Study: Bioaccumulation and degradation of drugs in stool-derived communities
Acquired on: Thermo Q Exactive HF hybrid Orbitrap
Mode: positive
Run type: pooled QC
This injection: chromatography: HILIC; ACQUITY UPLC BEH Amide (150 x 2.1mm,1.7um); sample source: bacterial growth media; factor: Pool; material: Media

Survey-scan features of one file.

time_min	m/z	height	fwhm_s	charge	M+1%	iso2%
2.09	415.292	7.6e5	5	-	-	-
2.09	93.816	7.2e5	2	-	-	-
2.09	337.223	6.7e5	3	-	-	-
2.09	143.118	6.7e5	3	-	-	-
2.09	459.264	4.4e5	2	-	-	-
2.09	93.940	4.3e5	2	-	-	-
2.09	355.187	3.6e5	7	-	-	-
2.09	415.234	3.2e5	2	-	-	-
2.10	388.292	1.3e6	3	-	-	-
2.10	252.182	1.2e6	2	-	-	-
2.10	199.144	9.5e5	5	-	-	-
2.10	215.139	9.3e5	2	-	-	-
2.10	147.077	7.3e5	2	-	-	-
2.10	218.139	5.9e5	2	-	-	-
2.10	280.166	4.8e5	2	-	-	-
2.10	244.129	4.2e5	2	-	-	-
2.10	643.382	3.6e5	2	-	-	-
2.11	241.155	4.8e6	2	1	11	-
2.11	230.113	4.7e6	2	-	-	-
2.11	269.088	4.1e6	2	1	10	-
2.11	132.113	4.0e6	2	-	-	-
2.11	485.345	3.5e6	2	1	27	-
2.11	159.113	1.1e6	2	-	-	-
2.11	154.098	7.1e5	2	-	-	-
2.11	511.251	5.0e5	2	-	-	-
2.11	327.141	4.4e5	3	-	-	-
2.11	407.239	2.4e6	3	1	23	-
2.11	564.351	1.7e6	2	1	34	-
2.11	256.202	1.1e6	2	-	-	-
2.11	443.251	1.0e6	3	-	-	-
2.11	213.087	9.0e5	3	-	-	-
2.11	739.413	8.9e5	2	-	-	-
2.11	449.274	8.9e5	3	-	-	-
2.11	271.165	8.1e5	4	-	-	-
2.11	673.320	7.8e5	3	-	-	-
2.11	447.260	4.9e5	8	-	-	-
2.11	134.118	4.3e5	3	-	-	-
2.11	293.233	4.0e5	2	-	-	-
2.11	400.292	3.9e5	5	-	-	-
2.12	110.071	2.3e6	2	-	-	-
2.12	503.200	2.2e6	2	-	-	-
2.12	238.191	2.0e6	2	-	-	-
2.12	562.335	1.3e6	2	-	-	-
2.12	234.112	1.3e6	2	-	-	-
2.12	576.350	9.8e5	2	-	-	-
2.12	82.053	9.5e5	2	-	-	-
2.12	314.179	5.7e5	4	-	-	-
2.12	261.145	5.2e5	6	-	-	-
2.12	482.297	4.7e5	2	-	-	-
2.12	217.108	3.9e5	5	-	-	-
2.12	249.160	3.6e5	5	-	-	-
2.12	69.706	3.4e5	4	-	-	-
2.13	231.116	2.7e6	9	-	-	-
2.13	300.155	1.6e6	4	-	-	-
2.13	649.332	1.3e6	4	1	29	-
2.13	282.192	1.0e6	2	-	-	-
2.13	150.078	8.4e5	2	-	-	-
2.13	287.171	7.7e5	2	-	-	-
2.13	386.276	7.2e5	4	-	-	-
2.13	387.260	4.0e5	3	-	-	-
2.13	119.090	3.7e5	8	-	-	-
2.13	226.119	3.6e5	4	-	-	-
2.13	156.835	3.4e5	3	-	-	-
2.13	169.097	1.8e6	3	-	-	-
2.13	344.182	1.3e6	2	-	-	-
2.13	350.207	5.5e5	5	-	-	-
2.13	69.705	4.9e5	4	-	-	-
2.13	282.182	4.5e5	4	-	-	-
2.13	665.305	3.4e5	4	-	-	-
2.14	140.090	4.5e6	2	1	7	-
2.14	304.177	3.2e6	2	-	-	-
2.14	357.228	3.0e6	2	1	22	-
2.14	195.161	2.9e6	2	-	-	-
2.14	324.146	2.7e6	2	-	-	-
2.14	83.050	2.6e6	2	-	-	-
2.14	207.113	1.1e6	2	-	-	-
2.14	790.413	6.1e5	7	-	-	-
2.14	273.145	5.7e5	2	-	-	-
2.14	67.547	5.7e5	2	-	-	-
2.14	137.071	4.8e5	2	-	-	-
2.14	67.548	4.5e5	2	-	-	-
2.14	266.102	4.0e5	2	-	-	-
2.14	110.020	3.5e5	3	-	-	-
2.14	98.072	3.4e5	3	-	-	-
2.15	224.176	2.1e6	2	-	-	-
2.15	297.127	1.9e6	2	-	-	-
2.15	528.249	1.1e6	2	-	-	-
2.15	118.098	7.6e5	2	-	-	-
2.15	271.189	5.8e5	2	-	-	-
2.15	431.232	5.5e5	6	-	-	-
2.15	680.398	5.0e5	3	-	-	-
2.15	364.223	4.5e5	2	-	-	-
2.15	176.082	4.1e5	2	-	-	-
2.15	172.097	4.1e5	2	-	-	-
2.15	275.106	3.7e5	2	-	-	-
2.15	394.234	3.3e5	4	-	-	-
2.16	304.166	1.8e6	2	-	-	-
2.16	183.113	1.5e6	2	-	-	-
2.16	294.167	1.4e6	2	-	-	-
2.16	329.227	1.3e6	6	-	-	-
2.16	242.113	1.0e6	4	-	-	-
2.16	202.155	8.4e5	3	-	-	-
2.16	214.107	8.4e5	3	-	-	-
2.16	326.171	8.2e5	8	-	-	-
2.16	754.451	6.9e5	2	-	-	-
2.16	479.287	6.4e5	2	-	-	-
2.16	217.155	6.2e5	2	-	-	-
2.16	297.181	5.2e5	3	-	-	-
2.16	346.161	5.0e5	2	-	-	-
2.16	507.209	3.7e5	5	-	-	-
2.16	273.218	3.5e5	2	-	-	-
2.16	396.224	3.4e5	3	-	-	-
2.16	269.150	3.3e5	3	-	-	-
2.16	229.097	3.9e6	2	1	14	-
2.16	293.172	2.6e6	2	-	-	-
2.16	235.097	2.0e6	2	-	-	-
2.16	257.101	1.8e6	2	-	-	-
2.16	335.044	1.4e6	2	-	-	-
2.16	76.076	9.7e5	3	-	-	-
2.16	117.102	8.1e5	2	-	-	-
2.16	273.075	6.3e5	4	-	-	-
2.16	413.276	6.2e5	4	-	-	-
2.16	673.403	5.9e5	2	-	-	-
2.16	207.124	5.7e5	3	-	-	-
2.16	253.118	4.0e5	5	-	-	-
2.16	497.345	3.9e5	4	-	-	-
2.16	271.140	3.6e5	4	-	-	-
2.17	725.399	2.7e6	2	1	45	-
2.17	235.181	1.5e6	3	-	-	-
2.17	513.269	8.3e5	2	-	-	-
2.17	549.340	8.0e5	2	-	-	-
2.17	158.097	7.6e5	2	-	-	-
2.17	374.276	5.8e5	2	-	-	-
2.17	236.137	4.4e5	2	-	-	-
2.17	210.124	3.5e5	6	-	-	-
2.18	316.223	4.0e6	3	1	17	-
2.18	195.113	3.7e6	6	-	-	-
2.18	386.169	2.4e6	2	-	-	-
2.18	524.345	2.0e6	3	1	34	-
2.18	581.366	1.5e6	2	1	23	-
2.18	126.066	9.2e5	3	-	-	-
2.18	433.245	7.6e5	4	1	32	-
2.18	146.628	6.7e5	2	-	-	-
2.18	422.240	6.2e5	2	-	-	-
2.18	732.466	4.3e5	3	-	-	-
2.18	170.081	4.2e5	3	-	-	-
2.18	149.023	3.9e5	25	-	-	-
2.18	224.151	3.5e5	2	-	-	-
2.18	362.208	4.1e6	2	1	18	-
2.18	276.171	2.9e6	2	-	-	-
2.18	221.103	2.5e6	2	1	9	-
2.18	631.320	1.5e6	2	-	-	-
2.18	173.129	1.5e6	3	-	-	-
2.18	282.157	1.1e6	2	-	-	-
2.18	229.155	1.0e6	4	-	-	-
2.18	602.367	8.8e5	2	1	31	-
2.18	657.397	8.8e5	3	1	40	-
2.18	399.260	7.5e5	7	-	-	-
2.18	315.192	6.8e5	3	-	-	-
2.18	401.276	4.2e5	3	-	-	-
2.18	220.108	4.0e5	4	-	-	-
2.18	243.184	3.6e5	2	-	-	-
2.18	60.546	3.5e5	3	-	-	-
2.19	393.236	3.4e6	2	-	-	-
2.19	207.088	2.9e6	2	-	-	-
2.19	303.106	2.7e6	2	-	-	-
2.19	229.064	2.7e6	2	-	-	-
2.19	360.195	2.3e6	8	1	20	-
2.19	638.388	1.7e6	2	-	-	-
2.19	305.150	1.1e6	2	-	-	-
2.19	259.165	8.2e5	2	-	-	-
2.19	225.160	7.7e5	3	-	-	-
2.19	321.145	6.9e5	1	-	-	-
2.19	399.273	4.9e5	2	-	-	-
2.19	436.219	4.8e5	2	-	-	-
2.19	724.400	4.8e5	1	-	-	-
2.19	419.190	4.3e5	2	-	-	-
2.19	477.271	4.1e5	4	-	-	-
2.19	519.293	3.4e5	2	-	-	-
2.20	627.372	4.6e6	2	1	33	-
2.20	213.123	3.6e6	3	1	11	-
2.20	455.262	2.5e6	2	-	-	-
2.20	115.087	2.4e6	2	-	-	-
2.20	153.054	2.0e6	2	-	-	-
2.20	376.161	1.5e6	2	-	-	-
2.20	258.109	1.4e6	2	-	-	-
2.20	268.104	1.1e6	2	-	-	-
2.20	225.087	9.1e5	3	-	-	-
2.20	181.097	8.7e5	4	-	-	-
2.20	378.166	8.6e5	3	-	-	-
2.20	210.160	8.1e5	2	-	-	-
2.20	461.334	8.1e5	2	-	-	-
2.20	210.111	7.9e5	2	-	-	-
2.20	355.161	7.7e5	2	-	-	-
2.20	428.251	6.8e5	3	-	-	-
2.20	135.030	6.4e5	2	-	-	-
2.20	182.081	6.3e5	3	-	-	-
2.20	441.223	5.8e5	4	1	32	-
2.20	358.209	5.7e5	2	-	-	-
2.20	150.058	5.6e5	28	-	-	-
2.20	259.129	5.6e5	3	-	-	-
2.20	240.123	5.1e5	3	-	-	-
2.20	414.235	5.1e5	2	-	-	-
2.20	172.956	5.1e5	3	-	-	-
2.20	170.092	4.8e5	2	-	-	-
2.20	442.266	4.6e5	2	-	-	-
2.20	210.135	4.6e5	2	-	-	-
2.20	441.246	4.1e5	2	-	-	-
2.20	349.176	3.9e5	2	-	-	-
2.20	219.124	3.6e5	2	-	-	-
2.20	99.303	3.5e5	2	-	-	-
2.20	250.119	3.5e5	3	-	-	-
2.20	339.167	3.3e5	3	-	-	-
2.20	243.134	3.3e5	4	-	-	-
2.20	62.036	3.2e5	3	-	-	-
2.21	251.114	2.9e6	2	-	-	-
2.21	185.129	1.8e6	3	1	11	-
2.21	164.128	1.6e6	2	-	-	-
2.21	239.139	1.5e6	3	1	12	-
2.21	271.165	1.3e6	3	-	-	-
2.21	209.129	1.3e6	3	-	-	-
2.21	88.076	1.1e6	3	-	-	-
2.21	140.082	9.4e5	2	-	-	-
2.21	346.234	9.2e5	3	-	-	-
2.21	335.146	8.7e5	2	-	-	-
2.21	236.176	7.9e5	2	-	-	-
2.21	258.134	7.7e5	3	-	-	-
2.21	547.298	6.9e5	3	-	-	-
2.21	185.092	6.5e5	3	-	-	-
2.21	351.203	6.5e5	2	-	-	-
2.21	241.155	6.0e5	4	-	-	-
2.21	99.301	5.2e5	2	-	-	-
2.21	302.171	5.0e5	4	-	-	-
2.21	618.361	4.9e5	3	-	-	-
2.21	720.382	4.6e5	2	-	-	-
2.21	236.059	4.0e5	3	-	-	-
2.21	264.244	3.9e5	2	-	-	-
2.21	228.135	3.8e5	4	-	-	-
2.21	190.108	3.8e5	3	-	-	-
2.21	183.076	3.8e5	3	-	-	-
2.21	145.134	3.6e5	2	-	-	-
2.21	379.198	3.5e5	2	-	-	-
2.21	304.166	3.9e6	2	1	14	-
2.21	404.133	2.1e6	2	-	-	-
2.21	358.143	1.8e6	3	1	18	-
2.21	689.435	1.8e6	3	1	45	10
2.21	235.075	1.4e6	3	-	-	-
2.21	604.346	1.3e6	3	1	41	-
2.21	240.171	1.2e6	2	-	-	-
2.21	217.118	7.8e5	6	-	-	-
2.21	429.235	6.4e5	3	-	-	-
2.21	232.129	5.3e5	3	-	-	-
2.21	279.668	5.3e5	2	-	-	-
2.21	199.108	4.3e5	6	-	-	-
2.21	189.123	3.5e5	4	-	-	-
2.22	344.182	2.2e6	3	1	14	-
2.22	225.124	1.7e6	3	-	-	-
2.22	317.182	7.4e5	3	-	-	-
2.22	484.313	5.7e5	3	-	-	-
2.22	132.572	3.1e5	2	-	-	-
2.23	180.102	3.3e6	3	1	10	-
2.23	345.221	1.3e6	3	2	38	-
2.23	203.129	8.8e5	3	-	-	-
2.23	193.097	4.3e5	3	-	-	-
2.23	653.340	3.5e5	3	-	-	-
2.23	711.070	2.5e6	2	-	-	-
2.23	713.068	2.5e6	2	1	11	80
2.23	338.183	1.9e6	2	1	15	-
2.23	233.104	1.8e6	2	-	-	-
2.23	419.232	1.6e6	2	1	18	-
2.23	717.062	1.2e6	2	-	-	-
2.23	709.073	1.0e6	2	-	-	-
2.23	162.076	6.8e5	3	-	-	-
2.23	232.168	5.7e5	4	-	-	-
2.23	228.123	5.4e5	2	-	-	-
2.23	719.058	5.2e5	3	-	-	-
2.23	446.054	4.5e5	2	-	-	-
2.23	338.050	4.1e5	2	-	-	-
2.23	340.048	3.2e5	2	-	-	-
2.24	343.188	2.6e6	2	1	18	11
2.24	132.066	2.5e6	2	-	-	-
2.24	146.081	1.6e6	2	-	-	-
2.24	329.150	9.5e5	2	1	21	-
2.24	474.235	7.9e5	2	1	27	-
2.24	226.119	4.5e5	2	-	-	-
2.24	444.057	3.9e5	2	-	-	-
2.25	202.082	2.8e6	2	1	8	-
2.25	160.108	2.4e6	2	-	-	-
2.25	247.108	1.8e6	2	-	-	-
2.25	195.106	1.3e6	2	-	-	-
2.25	279.098	1.1e6	2	-	-	-
2.25	185.056	1.1e6	2	-	-	-
2.25	213.087	7.7e5	2	-	-	-
2.25	229.083	6.3e5	2	-	-	-
2.25	187.072	4.9e5	3	-	-	-
2.25	334.140	4.8e5	2	-	-	-
2.25	169.061	3.9e5	3	-	-	-
2.25	496.277	3.7e5	2	-	-	-
2.25	490.277	1.2e6	2	-	-	-
2.25	336.192	1.1e6	2	-	-	-
2.25	375.191	9.8e5	2	-	-	-
2.25	130.050	6.4e5	5	-	-	-
2.25	332.128	5.9e5	2	-	-	-
2.25	427.208	4.5e5	3	-	-	-
2.25	158.081	3.8e5	6	-	-	-
2.26	279.138	3.8e6	2	-	-	-
2.26	74.097	1.8e6	5	-	-	-
2.26	273.192	1.8e6	2	-	-	-
2.26	157.109	1.7e6	2	-	-	-
2.26	63.790	1.5e6	2	-	-	-
2.26	199.072	1.2e6	2	-	-	-
2.26	159.124	1.1e6	2	-	-	-
2.26	63.792	9.7e5	2	-	-	-
2.26	194.129	7.1e5	2	-	-	-
2.26	167.082	6.8e5	2	-	-	-
2.26	371.193	5.9e5	2	-	-	-
2.26	257.150	5.8e5	3	-	-	-
2.26	86.909	5.4e5	2	-	-	-
2.26	237.135	5.3e5	2	-	-	-
2.26	256.130	5.2e5	1	-	-	-
2.26	249.124	5.0e5	1	-	-	-
2.26	288.156	4.9e5	2	-	-	-
2.26	375.203	4.0e5	2	-	-	-
2.27	141.102	3.3e6	2	-	-	-
2.27	216.098	2.9e6	3	-	-	-
2.27	196.097	1.5e6	2	-	-	-
2.27	408.224	1.4e6	2	-	-	-
2.27	84.912	1.4e6	3	-	-	-
2.27	287.172	1.3e6	3	-	-	-
2.27	182.985	1.0e6	3	-	-	-
2.27	253.030	7.2e5	2	-	-	-
2.27	110.072	5.7e5	2	-	-	-
2.27	116.107	5.3e5	1	-	-	-
2.27	213.160	4.3e5	2	-	-	-
2.27	260.143	3.6e6	2	-	-	-
2.27	229.064	3.3e6	2	-	-	-
2.27	227.139	2.9e6	3	1	11	-
2.27	84.081	2.7e6	2	-	-	-
2.27	269.126	9.0e5	3	-	-	-
2.27	477.238	9.0e5	4	-	-	-
2.27	601.335	7.0e5	2	-	-	-
2.27	201.124	4.5e5	2	-	-	-
2.28	461.243	4.7e6	3	1	22	-
2.28	112.896	2.9e6	3	-	-	-
2.28	215.139	9.0e5	3	-	-	-
2.28	268.202	8.7e5	2	-	-	-
2.28	96.310	8.6e5	2	-	-	-
2.28	114.893	8.1e5	3	-	-	-
2.28	189.114	6.3e5	2	-	-	-
2.29	210.129	4.8e6	2	-	-	-
2.29	167.084	4.6e6	2	-	-	-
2.29	146.060	3.5e6	1	-	-	-
2.29	91.055	2.9e6	2	-	-	-
2.29	144.081	2.7e6	2	-	-	-
2.29	159.092	2.7e6	1	-	-	-
2.29	499.199	2.5e6	3	-	-	-
2.29	664.192	1.9e6	2	-	-	-
2.29	206.095	1.9e6	1	-	-	-
2.29	132.081	1.6e6	2	-	-	-
2.29	145.108	1.4e6	2	-	-	-
2.29	77.039	1.3e6	1	-	-	-
2.29	409.187	1.3e6	1	-	-	-
2.29	93.070	1.3e6	2	-	-	-
2.29	190.086	1.1e6	2	-	-	-
2.29	192.096	8.5e5	3	-	-	-
2.29	297.133	7.2e5	3	-	-	-
2.29	589.334	6.8e5	1	-	-	-
2.29	119.073	5.7e5	2	-	-	-
2.29	105.070	5.1e5	3	-	-	-
2.29	484.044	2.8e6	2	-	-	-
2.29	315.182	1.4e6	2	-	-	-
2.29	207.113	1.4e6	2	-	-	-
2.29	121.078	1.3e6	2	-	-	-
2.29	315.931	1.0e6	2	-	-	-
2.29	121.065	5.0e5	1	-	-	-
2.29	211.145	4.4e5	4	-	-	-
2.30	325.960	4.5e6	2	-	-	-
2.30	282.049	3.0e6	3	-	-	-
2.30	457.196	2.9e6	2	-	-	-
2.30	528.995	2.4e6	2	-	-	-
2.30	130.065	2.3e6	2	-	-	-
2.30	545.118	1.5e6	2	-	-	-
2.30	353.138	1.4e6	2	-	-	-
2.30	244.093	1.3e6	2	-	-	-
2.30	112.051	1.0e6	3	-	-	-
2.30	166.687	9.5e5	2	-	-	-
2.30	165.489	9.0e5	2	-	-	-
2.30	60.499	6.6e5	2	-	-	-
2.30	607.169	5.5e5	2	-	-	-
2.31	255.158	3.9e6	2	-	-	-
2.31	409.921	3.7e6	2	-	-	-
2.31	206.886	3.3e6	2	-	-	-
2.31	124.923	2.0e6	2	-	-	-
2.31	404.135	1.7e6	3	-	-	-
2.31	201.089	1.3e6	3	-	-	-
2.31	591.290	1.1e6	6	-	-	-
2.31	79.990	7.2e5	2	-	-	-
2.31	602.365	6.0e5	2	-	-	-
2.31	171.113	5.8e5	6	-	-	-
2.31	314.207	5.8e5	3	-	-	-
